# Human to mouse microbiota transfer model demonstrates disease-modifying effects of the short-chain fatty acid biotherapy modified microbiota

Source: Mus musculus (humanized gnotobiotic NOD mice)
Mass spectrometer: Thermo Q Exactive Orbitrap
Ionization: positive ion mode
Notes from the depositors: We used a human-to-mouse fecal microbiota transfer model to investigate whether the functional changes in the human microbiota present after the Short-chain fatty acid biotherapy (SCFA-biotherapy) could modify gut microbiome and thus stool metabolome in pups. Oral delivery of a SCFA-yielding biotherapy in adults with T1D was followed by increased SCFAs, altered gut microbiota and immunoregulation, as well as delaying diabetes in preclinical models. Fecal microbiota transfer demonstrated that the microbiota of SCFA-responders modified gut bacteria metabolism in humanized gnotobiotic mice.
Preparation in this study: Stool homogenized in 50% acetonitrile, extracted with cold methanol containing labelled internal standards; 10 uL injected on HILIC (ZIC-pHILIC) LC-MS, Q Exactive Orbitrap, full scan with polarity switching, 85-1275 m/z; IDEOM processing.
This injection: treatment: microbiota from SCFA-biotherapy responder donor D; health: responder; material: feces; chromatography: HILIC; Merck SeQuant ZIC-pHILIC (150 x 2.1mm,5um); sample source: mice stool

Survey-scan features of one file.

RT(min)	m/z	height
7.83	245.122	1.0e6
7.84	300.144	3.7e6
7.84	322.128	2.1e6
7.84	387.187	1.2e6
7.84	297.109	1.1e6
7.84	282.146	1.0e6
7.86	252.087	4.3e6
7.86	316.191	3.9e6
7.86	166.087	3.1e6
7.86	331.199	1.4e6
7.86	388.160	1.0e6
7.86	204.078	1.0e6
7.87	198.088	4.3e6
7.87	267.097	1.8e6
7.87	235.061	1.7e6
7.89	234.088	3.8e6
7.89	294.133	3.0e6
7.89	181.087	1.1e6
7.90	239.103	2.8e6
7.90	124.048	2.1e6
7.90	405.166	1.4e6
7.90	171.096	1.1e6
7.92	293.064	5.3e6
7.92	288.144	3.3e6
7.92	399.187	1.6e6
7.92	234.044	1.4e6
7.92	210.088	1.2e6
7.92	268.155	1.2e6
7.92	518.261	1.1e6
7.93	238.144	3.9e6
7.93	260.092	3.1e6
7.93	455.117	2.0e6
7.93	280.140	1.7e6
7.95	269.162	3.8e6
7.95	120.056	3.6e6
7.95	190.087	2.4e6
7.95	173.093	2.1e6
7.95	264.099	1.8e6
7.95	227.093	1.2e6
7.95	358.150	1.0e6
7.96	194.118	3.5e6
7.96	124.055	2.7e6
7.96	124.049	2.1e6
7.96	124.023	1.8e6
7.96	124.028	1.8e6
7.96	237.107	1.2e6
7.98	333.158	1.8e6
7.98	397.113	1.5e6
7.98	130.087	1.1e6
7.98	484.123	1.1e6
7.99	128.071	3.5e6
7.99	315.155	2.1e6
7.99	245.102	2.0e6
7.99	320.182	1.1e6
8.01	223.108	4.1e6
8.01	301.086	2.9e6
8.01	233.103	2.3e6
8.01	322.213	1.6e6
8.01	217.071	1.2e6
8.01	159.077	1.1e6
8.01	378.118	1.0e6
8.02	265.117	4.9e6
8.02	224.059	3.6e6
8.02	282.133	3.3e6
8.02	556.156	2.1e6
8.02	405.106	1.7e6
8.02	169.076	1.7e6
8.02	192.052	1.5e6
8.02	220.137	1.4e6
8.02	154.098	1.3e6
8.02	367.186	1.3e6
8.02	192.032	1.3e6
8.04	115.050	4.0e6
8.04	282.109	2.0e6
8.04	211.119	1.9e6
8.04	192.048	1.8e6
8.04	154.061	1.2e6
8.04	192.042	1.2e6
8.05	330.101	5.0e6
8.05	237.087	4.6e6
8.05	210.077	3.7e6
8.05	318.097	3.5e6
8.05	214.071	3.1e6
8.05	236.129	1.5e6
8.05	268.104	1.5e6
8.05	400.187	1.1e6
8.07	228.124	4.4e6
8.07	128.050	3.3e6
8.07	290.172	1.9e6
8.07	118.065	1.2e6
8.07	383.123	1.2e6
8.08	286.129	2.2e6
8.08	140.071	2.1e6
8.08	628.188	1.6e6
8.08	414.140	1.4e6
8.08	144.983	1.4e6
8.08	238.082	1.3e6
8.08	132.045	1.1e6
8.08	324.142	1.1e6
8.10	228.107	4.5e6
8.10	295.165	3.8e6
8.10	164.107	3.1e6
8.10	440.143	2.7e6
8.10	366.179	2.7e6
8.10	221.095	2.3e6
8.10	192.095	1.9e6
8.10	192.139	1.4e6
8.10	208.109	1.2e6
8.10	148.097	1.2e6
8.10	125.071	1.2e6
8.10	332.133	1.1e6
8.10	598.288	1.0e6
8.11	209.093	2.2e6
8.11	285.124	1.3e6
8.13	342.118	1.3e6
8.13	286.160	1.1e6
8.14	286.311	1.6e6
8.14	260.078	1.4e6
8.14	629.279	1.4e6
8.14	699.858	1.4e6
8.14	380.182	1.4e6
8.14	235.108	1.3e6
8.14	113.035	1.2e6
8.14	266.124	1.1e6
8.14	167.082	1.0e6
8.16	168.066	3.7e6
8.16	269.149	2.2e6
8.16	228.135	2.0e6
8.16	187.072	1.7e6
8.16	408.214	1.6e6
8.16	373.234	1.5e6
8.16	461.230	1.4e6
8.16	360.192	1.3e6
8.18	241.118	5.2e6
8.18	313.119	3.9e6
8.18	304.165	2.8e6
8.18	257.102	2.7e6
8.18	228.098	2.7e6
8.18	346.178	2.3e6
8.18	316.153	2.1e6
8.18	326.159	1.3e6
8.18	291.134	1.2e6
8.19	377.146	4.7e6
8.19	204.087	4.5e6
8.19	224.140	4.2e6
8.19	213.107	3.2e6
8.19	259.075	3.1e6
8.19	264.086	1.8e6
8.19	859.914	1.4e6
8.19	301.176	1.4e6
8.19	349.140	1.3e6
8.21	232.155	2.2e6
8.21	578.331	1.5e6
8.21	243.107	1.3e6
8.21	249.096	1.3e6
8.21	309.097	1.3e6
8.21	435.178	1.3e6
8.21	307.202	1.1e6
8.21	150.055	1.1e6
8.21	367.150	1.0e6
8.22	453.199	1.5e6
8.22	397.173	1.3e6
8.22	194.045	1.2e6
8.24	113.071	4.4e6
8.24	222.098	1.4e6
8.24	344.134	1.2e6
8.25	252.109	3.9e6
8.25	859.412	1.3e6
8.25	261.145	1.1e6
8.27	322.177	2.9e6
8.27	287.070	2.6e6
8.27	302.137	1.5e6
8.27	378.150	1.1e6
8.27	518.261	1.0e6
8.28	176.092	4.8e6
8.28	294.146	1.3e6
8.28	155.080	1.2e6
8.30	699.357	2.2e6
8.30	295.150	1.5e6
8.30	470.218	1.1e6
8.30	258.080	1.1e6
8.30	365.136	1.0e6
8.30	266.124	1.0e6
8.31	180.086	5.0e6
8.31	115.087	3.9e6
8.31	334.129	1.6e6
8.31	319.202	1.2e6
8.31	220.098	1.2e6
8.31	338.172	1.1e6
8.33	352.199	5.0e6
8.33	133.032	2.5e6
8.33	182.118	2.2e6
8.33	254.114	1.9e6
8.33	247.109	1.2e6
8.33	204.066	1.2e6
8.34	203.090	5.6e6
8.34	187.061	2.1e6
8.34	263.139	1.5e6
8.34	151.062	1.3e6
8.34	246.113	1.2e6
8.34	243.098	1.1e6
8.36	246.134	4.7e6
8.36	276.145	2.1e6
8.36	283.105	1.4e6
8.36	198.134	1.2e6
8.37	217.119	3.2e6
8.37	178.107	2.6e6
8.37	218.093	1.4e6
8.37	163.097	1.4e6
8.39	313.154	1.8e6
8.39	219.106	1.6e6
8.40	311.103	4.7e6
8.42	380.193	1.5e6
8.43	463.124	1.6e6
8.43	274.141	1.2e6
8.43	179.082	1.1e6
8.43	157.086	1.0e6
8.45	401.116	3.0e6
8.45	292.118	2.6e6
8.45	226.083	2.3e6
8.45	169.061	2.2e6
8.45	152.035	2.0e6
8.45	298.142	1.4e6
8.45	361.285	1.2e6
8.46	682.366	3.4e6
8.46	354.215	1.8e6
8.46	410.194	1.3e6
8.46	387.178	1.1e6
8.48	317.184	2.6e6
8.49	166.050	1.9e6
8.49	252.098	1.6e6
8.49	189.096	1.1e6
8.49	322.144	1.1e6
8.51	238.083	1.4e6
8.51	205.098	1.3e6
8.51	205.127	1.2e6
8.51	296.150	1.1e6
8.51	154.087	1.1e6
8.51	256.065	1.1e6
8.52	243.087	5.4e6
8.52	682.866	2.7e6
8.52	586.177	2.3e6
8.52	278.124	2.1e6
8.52	239.076	2.0e6
8.52	319.150	1.3e6
8.52	365.136	1.0e6
8.54	342.172	3.8e6
8.54	376.195	2.0e6
8.54	330.155	1.5e6
8.54	385.142	1.1e6
8.55	184.097	3.0e6
8.55	304.098	1.5e6
8.55	359.160	1.3e6
8.55	441.188	1.1e6
8.55	388.160	1.1e6
8.57	328.139	2.1e6
8.57	215.092	1.9e6
8.57	209.129	1.4e6
8.57	500.926	1.3e6
8.57	310.142	1.2e6
8.57	299.124	1.1e6
8.57	444.210	1.0e6
8.57	429.166	1.0e6
8.58	250.095	2.8e6
8.58	268.130	2.7e6
8.58	341.134	1.6e6
8.60	286.105	2.1e6
8.60	683.367	1.5e6
8.60	255.098	1.3e6
8.60	118.087	1.1e6
8.62	338.184	2.3e6
8.62	232.108	1.7e6
8.62	290.137	1.6e6
8.62	201.124	1.4e6
8.62	335.124	1.3e6
8.62	281.077	1.2e6
8.62	368.134	1.2e6
8.63	194.082	4.8e6
8.63	351.155	1.8e6
8.63	373.174	1.7e6
8.63	173.093	1.6e6
8.63	171.085	1.5e6
8.63	397.173	1.4e6
8.63	453.236	1.4e6
8.63	308.161	1.2e6
8.65	134.081	5.3e6
8.65	170.093	4.1e6
8.65	231.106	3.2e6
8.65	289.119	2.8e6
8.65	267.042	1.5e6
8.65	332.171	1.1e6
8.65	465.190	1.1e6
8.65	284.162	1.0e6
8.65	241.102	1.0e6
8.66	218.049	1.2e6
8.68	164.092	3.2e6
8.68	314.092	1.4e6
8.69	302.122	2.5e6
8.69	352.161	1.3e6
8.69	309.108	1.3e6
8.69	141.114	1.2e6
8.71	98.060	3.9e6
8.71	347.194	1.5e6
8.71	317.135	1.3e6
8.71	268.093	1.3e6
8.71	750.884	1.1e6
8.71	283.165	1.0e6
8.72	324.158	4.6e6
8.72	202.108	4.4e6
8.72	158.093	3.5e6
8.72	289.093	2.4e6
8.72	324.129	2.2e6
8.72	268.105	1.6e6
8.72	357.165	1.2e6
8.72	167.057	1.1e6
8.72	373.281	1.1e6
8.74	284.149	3.6e6
8.74	197.129	1.6e6
8.74	197.065	1.6e6
8.74	134.027	1.1e6
8.75	201.096	1.7e6
8.77	300.107	2.4e6
8.77	287.161	2.1e6
8.77	216.098	1.9e6
8.77	196.108	1.5e6
8.77	327.170	1.2e6
8.77	216.069	1.1e6
8.78	272.125	5.1e6
8.78	211.108	2.6e6
8.78	435.236	2.3e6
8.78	320.133	2.2e6
8.78	188.038	1.8e6
8.78	251.139	1.3e6
8.78	381.166	1.3e6
8.78	168.102	1.2e6
8.78	334.177	1.2e6
8.80	225.124	5.0e6
8.80	280.130	3.1e6
8.80	382.113	2.0e6
8.80	448.217	1.8e6
8.81	852.436	1.7e6
8.81	362.180	1.1e6
8.83	204.044	1.6e6
8.83	656.316	1.1e6
8.83	230.139	1.1e6
8.84	244.099	2.0e6
8.84	126.092	1.8e6
8.84	344.198	1.4e6
8.86	225.087	1.4e6
8.86	283.080	1.4e6
8.86	286.160	1.4e6
8.86	407.191	1.4e6
8.86	314.159	1.3e6
8.87	343.151	2.6e6
8.87	301.140	2.2e6
8.89	167.046	4.6e6
8.89	334.150	1.2e6
8.90	224.129	3.1e6
8.90	214.072	2.8e6
8.90	210.097	1.6e6
8.90	385.209	1.1e6
8.90	171.095	1.0e6
8.92	208.097	4.7e6
8.92	156.077	2.0e6
8.92	136.076	1.7e6
8.92	316.139	1.7e6
8.92	387.186	1.7e6
8.92	279.096	1.6e6
8.92	360.129	1.5e6
8.92	852.938	1.3e6
8.93	204.087	4.1e6
8.93	238.093	1.6e6
8.93	331.129	1.4e6
8.93	394.198	1.1e6
8.95	304.140	4.4e6
8.96	191.112	1.2e6
8.98	300.121	5.4e6
8.98	185.093	4.5e6
8.98	330.118	1.7e6
8.98	318.098	1.3e6
8.98	195.077	1.1e6
8.98	380.182	1.0e6
9.00	384.177	5.3e6
9.00	292.191	1.8e6
9.00	255.087	1.2e6
9.00	445.140	1.1e6
9.01	255.145	1.4e6
9.01	294.097	1.2e6
9.01	341.147	1.1e6
9.03	313.090	1.3e6
9.03	338.123	1.2e6
9.04	234.077	4.2e6
9.04	234.134	4.1e6
9.04	210.088	3.7e6
9.04	197.101	1.5e6
9.06	231.114	4.7e6
9.06	330.183	1.4e6
9.06	333.145	1.3e6
9.06	181.073	1.3e6
9.06	371.145	1.1e6
